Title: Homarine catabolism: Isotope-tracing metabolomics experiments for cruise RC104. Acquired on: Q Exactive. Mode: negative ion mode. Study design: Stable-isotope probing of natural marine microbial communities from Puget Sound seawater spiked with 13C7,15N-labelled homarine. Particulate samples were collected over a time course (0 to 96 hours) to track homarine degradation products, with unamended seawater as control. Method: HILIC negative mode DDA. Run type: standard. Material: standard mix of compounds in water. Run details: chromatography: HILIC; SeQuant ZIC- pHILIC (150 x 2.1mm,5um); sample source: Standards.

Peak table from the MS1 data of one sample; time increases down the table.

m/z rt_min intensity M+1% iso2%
61.036 24.82 6.5e4 - -
211.912 24.82 5.7e4 - -
115.006 24.82 3.4e4 - -
118.050 24.82 2.9e4 - -
82.048 24.82 2.8e4 - -
94.037 24.82 2.7e4 - -
110.011 24.82 2.2e4 - -
106.003 24.84 3.6e4 - -
119.048 24.84 2.9e4 - -
61.005 24.84 2.9e4 - -
70.029 24.84 2.9e4 - -
129.066 24.85 4.1e4 - -
112.058 24.85 3.4e4 - -
224.067 24.87 3.3e4 - -
204.077 24.87 2.1e4 - -
